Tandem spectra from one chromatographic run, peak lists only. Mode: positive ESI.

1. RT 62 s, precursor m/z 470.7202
101.0667|22;116.0649|17;120.0729|25;127.0499|20;127.0791|28;137.0671|25;140.0319|29;155.0690|19;171.0236|14;212.1364|22;245.7547|24;266.1115|22;293.1687|20;310.6801|29;340.1524|18;345.1499|20;369.2147|20;391.1613|20;394.8569|18;404.0980|21;404.1580|27;411.1515|21;411.2443|32;411.8133|23;414.0733|17;440.8647|22;441.1948|18;453.0073|17;454.1895|20;454.2488|15;456.2099|31;461.6953|18;462.1871|26;463.1671|25;467.6996|19;470.7155|100

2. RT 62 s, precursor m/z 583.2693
226.8666|27;226.9355|18;227.1004|25;244.1239|100;250.0494|25;251.0949|28;341.1402|23;341.1769|25;358.1664|29;379.8257|32;383.1715|25;406.6818|26;451.2282|27;454.5499|19;467.7211|32;468.2161|41;481.1895|26;484.1880|22;487.3232|29;491.1826|20;491.2355|31;493.0716|19;495.2121|30;502.2085|32;507.7490|18;508.2467|26;523.2059|25;529.2301|21;538.1373|18;551.6981|25;565.3142|31;566.2275|20;566.7295|37;568.2793|24;574.7382|22;581.2719|18

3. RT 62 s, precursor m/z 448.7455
120.0533|24;127.0365|23;127.0786|47;143.9913|19;147.1069|21;155.0814|24;157.0913|22;203.0980|24;217.0765|19;217.1176|23;223.0679|18;229.0896|19;229.1107|25;234.1278|21;244.1213|100;272.1594|21;297.1198|20;305.1189|23;313.1432|19;331.1622|31;348.1726|21;353.7821|23;369.2147|22;370.1897|25;370.1955|20;371.6961|28;388.1569|24;390.0564|20;390.7085|24;391.2164|21;399.7067|23;403.2067|22;409.2093|20;415.4428|19;420.2213|20;432.1153|19

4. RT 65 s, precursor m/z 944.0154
405.1797|82;439.1382|73;445.8636|64;509.2039|64;602.3456|82;635.1287|88;654.9048|61;679.2240|16;693.8984|100;757.3035|68;837.6824|21;940.4316|68

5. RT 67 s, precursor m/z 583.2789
69.0138|27;94.9749|21;197.0902|19;204.1832|26;244.1269|100;245.1227|31;266.1123|25;380.2031|23;383.1415|28;384.1508|25;397.1029|27;410.0522|28;422.1580|28;440.0394|19;449.2520|32;468.7127|26;480.7591|40;482.2041|37;484.1880|29;487.7377|30;502.2073|56;511.2759|30;518.7391|30;519.7818|25;524.7832|34;529.2465|20;555.2383|19;557.7258|35;559.2129|41;560.2470|36;565.7654|23;574.7537|25;574.9164|28;575.2599|26;579.2274|30;581.1538|20

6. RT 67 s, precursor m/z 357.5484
127.0800|28;129.0586|25;147.0181|32;147.0688|34;152.1204|32;155.0744|54;157.1052|29;161.0928|30;162.1095|91;167.1075|27;172.1004|29;176.1038|31;194.1240|48;202.8464|24;206.9216|26;210.1668|22;212.1225|27;224.1396|22;235.1739|30;237.1368|23;244.1245|68;245.1321|30;245.1819|29;247.1203|22;249.1386|25;254.1566|100;263.9875|27;277.9808|23;283.1734|35;283.2031|29;299.0787|25;329.1153|22;331.2048|24;342.2335|27;345.2249|26;354.2174|24

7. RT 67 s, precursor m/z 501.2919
119.0747|54;127.0862|52;133.9847|41;147.0664|39;147.9725|62;155.0745|41;179.0839|47;198.1194|38;222.1217|48;237.1306|54;240.0871|50;244.1220|43;252.1340|48;254.1599|55;316.1686|41;341.1754|100;355.9382|39;358.0696|40;368.0546|52;386.4666|43;399.1870|48;424.7454|52;425.2375|69;434.1703|56;467.6881|62;467.7226|57;468.2218|41;469.2254|43;470.6992|81;471.7629|45;475.6818|44;481.3438|68;492.2826|43;492.7727|72;493.2631|60;498.2643|55

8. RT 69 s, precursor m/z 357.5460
90.9295|46;114.0973|43;127.0772|31;129.0968|37;147.0663|28;156.0819|45;159.0689|35;162.1081|44;169.0523|34;177.0925|42;186.1156|40;188.0842|32;195.1059|35;195.1398|33;205.1794|28;213.1262|33;215.1292|38;217.7547|47;226.1126|62;230.0427|47;235.1463|37;244.1245|65;252.0486|32;254.1553|100;255.1567|35;272.1404|37;280.2842|28;283.1682|56;284.1780|33;296.1988|35;313.1757|31;332.1576|31;341.3138|35;349.1877|28;355.1877|40;355.2477|35

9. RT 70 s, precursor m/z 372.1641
110.0657|33;114.9425|36;127.0772|94;151.1329|32;155.0743|100;185.1054|34;186.1209|39;198.1276|30;214.1962|32;244.1235|29;252.1052|35;254.1466|30;255.0453|29;255.1502|29;263.1570|32;264.0776|36;277.0922|31;283.1747|64;294.9262|35;301.1601|33;301.2223|32;308.0945|36;311.6988|37;326.6723|29;338.1049|38;342.1778|39;368.1342|30;370.3631|30

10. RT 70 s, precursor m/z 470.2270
141.0960|85;156.0867|76;190.0922|73;227.0948|83;238.0718|81;244.1235|51;245.1131|68;255.0453|41;259.7149|81;266.1119|59;267.0507|88;288.9164|59;311.1772|95;345.0101|64;351.0786|75;354.8725|59;356.0240|100;356.1667|78;359.1844|98;366.1786|31;371.0603|58;376.0283|76;386.9748|70;401.1367|76;404.6789|59;407.8468|49;409.1336|46;423.1636|53;434.1656|100;459.6721|83;468.1997|90

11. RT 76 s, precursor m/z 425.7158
129.0971|59;147.0664|42;149.0394|52;152.1377|43;157.0953|38;165.0896|50;209.1284|37;220.9343|37;222.0832|43;237.0909|37;244.1261|100;247.0892|44;249.1544|43;250.2548|35;284.1750|30;313.0915|45;321.2015|35;325.2577|41;326.2020|35;333.3374|65;339.2112|36;351.2134|60;351.3365|47;351.6759|42;352.2395|30;359.2378|30;360.2000|35;360.2378|36;363.2119|36;380.7388|59;383.1534|42;383.8157|42;388.1309|31;392.8407|31;406.9842|42;419.1345|49

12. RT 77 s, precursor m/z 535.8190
101.0650|38;127.0799|41;147.0711|38;155.0775|100;226.1067|30;244.1267|88;245.1287|32;252.1308|26;253.1397|31;259.0807|31;261.1697|30;355.6716|33;357.6668|34;360.1582|31;360.6962|37;396.7896|41;401.1530|34;408.6834|40;417.2038|29;420.1857|31;435.2114|30;437.1559|38;444.1891|30;452.0309|30;455.1070|27;458.2404|36;459.6512|31;462.2354|27;477.2928|34;478.2408|32;491.8720|35;496.2633|33;512.8019|33;516.7651|29;522.2202|36;523.8264|31

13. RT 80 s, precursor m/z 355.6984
71.9486|31;90.9370|31;107.9635|30;116.0652|36;130.0413|36;139.0920|35;157.1001|36;160.9690|31;162.1062|100;167.1151|40;175.1149|38;176.1062|67;177.0977|33;185.0784|31;193.1347|36;200.0760|38;210.1667|44;211.1267|32;220.0979|38;227.0110|34;229.0389|32;240.1023|34;240.1406|36;244.1187|49;245.1265|42;254.1564|71;255.1598|39;264.0681|35;268.1346|31;285.0036|32;288.9085|36;297.1548|33;313.2002|35;328.1197|41;331.2082|31;339.2145|31

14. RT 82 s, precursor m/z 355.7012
112.0789|20;114.8829|17;127.0801|23;129.0405|22;129.0950|46;133.0467|18;137.0675|27;162.1121|24;163.1905|16;176.1073|50;177.9939|18;184.9379|17;185.1030|16;186.1167|21;193.1384|17;195.1121|27;196.1389|16;211.1298|17;230.1334|18;236.9407|22;237.1368|22;244.1246|46;247.1395|18;252.0993|28;254.1545|100;255.1624|17;274.8946|19;280.0346|17;283.1729|21;289.1840|17;297.0625|19;299.1235|19;312.1802|20;312.2049|17;313.2780|19;351.2096|20

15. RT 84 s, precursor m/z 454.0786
98.0534|13;99.0508|11;127.0771|12;144.0155|11;154.0330|11;155.0718|13;167.0379|12;168.0139|10;169.0548|12;170.9953|14;183.1428|13;207.0445|8;211.0544|13;212.9954|14;216.1371|16;231.9962|11;232.0204|17;244.1205|12;245.1287|15;248.9940|12;253.1172|11;255.0495|100;256.0551|24;257.0479|26;267.0736|12;270.0595|22;272.0648|10;321.9146|15;324.1907|11;354.2096|10;356.1143|10;381.1460|13;383.1879|14;384.1934|16;417.2584|11;434.2073|10

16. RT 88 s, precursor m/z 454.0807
64.0643|17;101.0509|17;126.0028|41;126.0497|18;129.0924|19;134.9143|16;140.0204|15;153.1945|21;186.8773|18;208.0677|13;212.0614|15;225.0129|14;227.0649|21;229.1563|17;231.9931|13;244.1205|17;252.1243|14;255.0532|100;256.0520|42;269.8444|3;270.0614|20;271.0615|16;288.1729|5;334.1693|22;356.1046|13;357.1287|14;358.0994|17;363.9929|12;371.0182|20;380.2182|20;383.6709|22;397.0153|16;404.1349|10;432.6581|20;450.2093|17

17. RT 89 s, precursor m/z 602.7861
178.0415|20;334.9808|46;341.1666|32;350.1920|48;373.1328|45;395.0396|47;438.4711|33;444.2055|54;452.2294|46;458.5468|63;480.1960|64;481.7100|57;485.7839|37;486.8763|54;510.8840|53;525.0881|43;532.5087|74;543.8904|42;545.6039|69;556.3212|52;562.4949|37;568.7797|68;569.2703|100;575.7939|58;579.7248|55;580.7025|59;592.6047|24;600.3304|20;600.3792|22

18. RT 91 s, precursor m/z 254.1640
77.0763|45;97.9135|59;101.9408|40;102.0152|5;111.0469|26;112.0829|42;116.0694|50;139.0755|28;156.0818|49;163.0302|45;165.0050|25;168.1247|37;169.9769|5;182.9893|49;183.9028|39;191.0562|45;192.9281|7;198.9316|100;200.9154|43;207.0501|35;209.1366|35;211.0052|47;218.9305|49;231.2300|40;236.8945|42;240.1669|35

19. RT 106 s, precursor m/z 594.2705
197.0790|34;200.0423|39;258.0986|5;317.1280|27;334.1404|36;340.1791|11;363.1813|32;366.1752|38;413.2652|32;429.2099|54;454.1908|31;466.1190|37;478.7152|37;487.9177|38;494.5541|48;506.4244|50;521.2524|43;526.7812|33;526.8452|37;528.7695|26;547.7860|51;553.6267|22;568.7766|34;575.2408|39;584.8237|31;591.2305|48;591.7289|100;592.1356|36

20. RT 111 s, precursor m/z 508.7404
76.9909|46;155.0710|100;156.0746|45;244.1240|38;250.0881|49;252.1279|47;284.1281|34;311.9380|46;334.8794|34;336.1659|53;340.0070|47;349.1472|40;349.1733|41;357.2271|31;358.2092|42;361.2052|86;364.2365|39;364.6695|32;380.1801|54;386.6821|35;391.1707|40;397.9680|34;411.8189|32;424.7088|44;428.7158|53;431.1621|39;451.4965|45;461.6544|39;464.2828|39;467.7057|39;473.0952|43;496.7603|65;497.2305|48;498.4868|39;506.2860|61;506.3532|39

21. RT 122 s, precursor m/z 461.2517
107.9409|19;127.0795|46;155.0736|100;167.1152|23;171.1048|24;188.0952|22;213.1147|26;223.1547|37;230.1183|30;231.9994|36;237.9647|19;242.1384|22;245.0900|34;246.1330|33;252.1245|16;272.1405|28;288.9269|26;288.9844|24;292.0418|30;294.8992|19;303.0555|27;309.1225|30;310.1658|22;310.8389|29;321.1835|19;326.8202|18;349.1842|20;380.1759|23;397.8645|33;407.2008|30;410.2120|38;429.0740|21;436.6696|33;451.7223|31;458.7603|35;459.7367|38

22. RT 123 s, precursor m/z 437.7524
116.0631|45;122.0567|57;126.0298|43;126.0476|46;127.0772|55;147.0688|40;155.0761|66;157.1028|46;166.0804|69;173.9402|39;183.0273|41;195.1078|46;207.0475|67;210.0183|41;211.0229|33;213.1147|43;227.0322|62;244.1208|42;252.1404|51;280.1245|44;312.1768|37;313.0529|100;314.0638|34;333.1775|48;335.6552|71;335.9104|37;340.1865|49;355.2142|40;360.6985|62;361.2012|51;372.2345|52;374.6605|59;380.2287|51;415.1279|50;420.2267|51

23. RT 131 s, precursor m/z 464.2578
56.9830|5;116.0652|100;126.0453|53;127.0785|59;136.0747|44;155.0756|56;156.0695|59;195.1148|26;213.1088|57;213.7977|11;214.1295|33;224.1127|40;228.9969|35;231.0881|56;244.1200|63;252.1339|41;255.1695|47;285.0407|46;286.0157|52;289.0113|38;310.1805|59;313.0948|48;325.1175|15;352.8183|39;362.1281|33;364.2209|52;382.2346|47;398.1779|35;400.0977|63;406.8474|19;408.1969|60;420.2347|62;421.1896|47;431.2360|44;440.6739|68

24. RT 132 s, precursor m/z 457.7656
126.0482|50;127.0807|32;147.0687|24;155.0766|27;171.1073|26;195.1069|100;198.1250|24;215.1409|36;216.1401|28;232.0027|27;244.1236|50;244.1766|28;252.1276|36;278.1400|30;292.0386|30;293.0435|32;310.1761|32;312.1801|36;312.6795|28;339.8379|25;345.1250|27;360.6979|33;361.2006|28;371.7009|27;378.0783|58;380.1642|27;381.6863|28;394.1625|29;404.1512|31;409.2297|32;409.7394|49;420.1042|30;440.7407|27

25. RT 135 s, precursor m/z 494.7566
110.9695|31;147.0705|28;155.0762|39;181.1827|34;200.8536|38;203.1383|31;224.8699|28;233.0005|35;244.1290|100;245.1258|29;252.0234|32;252.1279|54;260.0488|32;288.9201|29;331.1577|27;349.1924|45;350.1849|39;351.1834|40;361.6739|35;364.1982|29;373.6713|38;386.7013|38;394.1665|27;399.1949|37;401.1929|38;409.1944|52;419.2198|32;420.2266|66;434.7011|51;449.0285|29;455.1962|30;455.3024|35;460.2444|31;471.6678|47;472.2084|30;488.7399|41

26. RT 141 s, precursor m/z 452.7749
120.0710|27;129.1014|31;141.0961|34;183.1485|38;211.1325|34;212.1486|38;244.1268|45;251.0482|30;256.0695|33;275.1220|31;280.9573|34;283.1693|28;339.1265|33;347.6911|67;348.1952|57;348.7094|35;354.2125|38;355.2184|28;360.1731|31;360.7019|35;363.1508|30;363.3100|36;367.8940|33;371.2061|38;378.6990|29;390.1908|34;393.1281|28;396.2229|100;396.7290|34;401.6670|28;429.2755|40;444.2140|28;446.6703|34;450.7161|32;451.2007|32;451.2625|47

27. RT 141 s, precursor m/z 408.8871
96.0950|63;127.0832|82;128.0839|52;155.0743|63;157.0827|71;195.1119|68;199.0669|56;231.1115|52;240.1455|52;241.0991|55;244.1259|87;268.1367|100;283.1716|95;290.0911|72;312.1676|63;329.1151|60;338.1752|78;344.1940|63;352.1569|73;372.6987|53;381.1887|54;393.7042|60

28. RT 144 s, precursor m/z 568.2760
147.0715|84;148.0548|34;151.1184|36;155.0794|37;243.1039|34;257.1179|58;266.1107|50;275.1331|41;323.1696|32;342.1745|37;347.6764|32;364.1602|32;371.1670|66;372.1695|36;374.7374|36;431.2072|33;431.6989|39;473.7614|40;475.7251|33;491.2151|93;497.2611|33;508.2621|56;515.1880|35;516.7200|39;518.2199|33;522.2385|33;525.2618|34;529.2454|41;539.6630|36;540.2640|37;541.2679|37;547.7826|41;548.2984|34;553.7812|34;560.2469|33;568.2719|100

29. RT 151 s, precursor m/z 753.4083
134.9929|33;138.0428|38;155.0762|42;181.8501|34;195.1120|40;195.2009|35;226.9511|38;252.1339|34;341.1888|35;372.1690|35;377.1791|31;389.1725|61;422.2318|33;423.2376|51;437.1767|40;489.1533|38;505.1893|32;512.1217|42;518.3673|38;522.3202|33;526.3930|40;529.2543|39;534.8070|33;567.2947|42;580.6356|47;599.3225|100;600.3356|63;607.3204|67;608.3192|38;619.2695|32;647.2596|47;656.7186|43;723.3215|35;735.3639|36;743.3252|32;750.3498|32

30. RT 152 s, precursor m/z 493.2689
81.9892|16;147.0699|25;155.0756|40;166.0649|19;185.1625|18;187.1386|16;193.0941|18;203.0978|20;219.1015|16;238.1139|20;238.7664|23;244.1252|68;266.1096|100;268.1429|16;278.0869|19;294.1310|17;306.0275|17;335.1705|20;360.7083|27;363.1623|27;363.2723|17;369.4490|17;380.2249|18;384.6929|17;396.2311|17;405.9790|21;409.2260|27;409.7393|16;414.1919|18;420.7283|18;429.2379|24;430.2426|17;433.1303|16;442.8693|16;451.0459|18;477.2831|16

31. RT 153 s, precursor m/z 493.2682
127.0805|27;129.1105|11;147.0706|18;155.0751|16;183.0707|18;205.1051|11;207.1819|11;215.1378|12;219.0954|18;238.1142|27;244.1219|42;246.1421|12;266.1087|100;267.1122|18;283.1703|29;284.1511|13;298.0814|11;312.1794|22;312.6739|13;335.1659|29;336.1719|17;350.6613|11;360.7007|28;361.2033|21;363.1633|38;380.2285|36;381.2276|13;409.2313|36;409.7340|24;412.1857|15;426.1977|13;429.2493|16;444.7004|12;477.2735|18;478.2858|15;491.7162|25

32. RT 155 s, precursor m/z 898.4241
186.8066|47;231.1636|69;244.1268|65;269.7137|97;307.1002|66;313.0524|62;314.0776|74;346.1605|82;355.9829|73;356.0843|83;366.1712|48;437.1890|45;451.2611|75;456.1430|66;458.0486|42;459.2757|51;460.2792|69;482.0088|75;508.2389|100;523.2389|53;555.1535|39;601.7841|57;633.2796|42;658.4070|62;722.8398|51;730.8747|75;733.1624|52;753.0823|40;776.2763|52;782.7586|66;835.5701|66;847.3548|61;878.4271|53;882.4000|57;895.1163|69;895.4437|42

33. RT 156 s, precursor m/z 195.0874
54.9077|31;110.0658|65;111.0428|28;112.0241|32;123.0358|32;123.0898|33;130.9596|27;135.0230|30;137.8209|13;138.0591|82;153.0297|100;168.0579|23;169.9097|15;195.0861|39

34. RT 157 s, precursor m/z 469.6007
127.0797|100;132.0938|42;136.0724|47;145.0514|64;155.0746|81;157.0878|46;172.1030|41;173.0727|40;197.1210|41;197.1461|40;227.0592|64;227.1221|40;231.0964|42;260.1002|67;266.1107|49;269.0670|43;283.1730|44;307.1598|42;313.0638|52;335.1851|43;339.7170|42;345.2139|40;347.9287|41;352.7325|49;383.7065|43;384.7126|53;389.7153|40;417.1613|40;422.6650|55;431.1990|43;435.8427|40;442.9029|43;447.9037|41;452.7378|49;454.2291|59;461.2353|46

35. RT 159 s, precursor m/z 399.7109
110.0649|31;120.0579|100;126.0476|41;127.0817|29;128.0637|31;129.0971|50;129.9280|29;130.0402|33;151.0499|29;167.1152|28;173.0281|28;174.1317|33;175.1229|34;182.0809|28;199.1748|97;213.0825|67;231.0947|41;240.1363|30;251.1082|29;251.1447|100;260.2027|29;272.0879|29;291.8152|29;315.0622|32;322.1111|33;323.2154|28;337.1109|28;341.1842|32;347.4129|31;362.8401|29;364.1677|29;365.1631|34;380.1879|36;381.6862|31;384.1794|33

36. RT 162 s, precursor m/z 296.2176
55.9491|50;98.0902|93;100.0682|35;113.0519|54;116.0866|42;116.1016|43;117.0640|35;118.9096|49;120.0776|48;121.0782|43;129.0974|41;137.0697|40;141.0984|41;158.1128|100;158.1467|35;160.9614|42;166.0545|48;169.0766|37;173.1353|35;174.1421|43;181.1102|38;197.1179|35;218.1688|35;220.1008|38;225.1424|60;238.1749|37;239.1783|40;241.1269|35;246.0610|40;271.0877|37;272.1788|38;275.0724|79;281.1207|46

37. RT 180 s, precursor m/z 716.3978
217.0800|21;242.1507|14;278.1134|16;280.1608|29;296.1180|15;298.1728|57;299.1681|19;305.3074|15;314.1336|16;316.1827|14;316.2145|20;317.1867|14;382.1334|15;383.1529|26;383.2583|18;401.1678|47;402.1658|27;411.2560|43;430.2698|16;468.2390|28;473.2548|15;478.2295|44;496.2386|95;497.2426|39;500.3041|69;501.3119|31;506.2900|18;514.2514|100;599.3259|23;600.3327|20;609.3344|21;627.3356|50;629.3259|15;663.3582|19;698.3865|14;712.3836|15

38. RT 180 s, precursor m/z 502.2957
115.0493|50;115.0813|55;120.0733|65;143.1096|44;152.0885|45;157.1002|68;158.0943|52;159.1071|43;163.0837|40;175.0781|46;187.1386|49;199.1709|40;201.0989|41;211.1491|45;213.0867|41;216.0933|44;229.1655|41;231.1155|51;233.1743|48;233.9946|41;239.1015|41;244.1262|83;251.1429|41;252.1082|47;253.1712|43;256.7929|45;259.0999|42;261.1653|100;279.1296|42;284.1848|73;300.1496|47;387.2638|71;405.2238|52;411.2252|42;429.1768|62;500.3605|58

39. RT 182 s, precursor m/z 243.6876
65.0651|33;96.9336|19;120.0710|22;129.0934|100;130.1026|31;132.1005|43;170.9589|29;183.1536|44;189.9085|30;204.1404|10;209.1597|23;217.1268|27

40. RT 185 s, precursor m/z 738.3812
138.0475|48;188.0568|49;213.1609|50;252.1306|49;263.1022|49;266.1088|100;302.1761|50;312.1514|61;338.1562|53;349.1913|48;399.2224|58;403.1756|49;423.2923|44;425.2207|52;430.2324|48;430.7318|46;431.7234|55;497.2474|49;500.3102|45;527.2741|83;527.3107|48;528.3300|70;561.3206|50;587.3423|65;607.6450|49;608.2795|46;617.2657|50;627.3157|73;668.3015|44;689.3408|47;694.3068|56;708.3502|46;720.3522|54;721.3657|68;724.3484|47;725.3077|46

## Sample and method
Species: Homo sapiens
Acquired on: maXis
Preparation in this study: Sputum extracted sequentially with ethyl acetate then methanol, dried, redissolved in methanol; Bruker maXis qTOF, water/acetonitrile gradient with 0.1% formic acid, positive mode data-dependent MS/MS.
This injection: material: sputum; clinical group: cystic fibrosis; extract: ethyl acetate then methanol
Project: Old Sputum Longitudinal
Tags: CF sputum
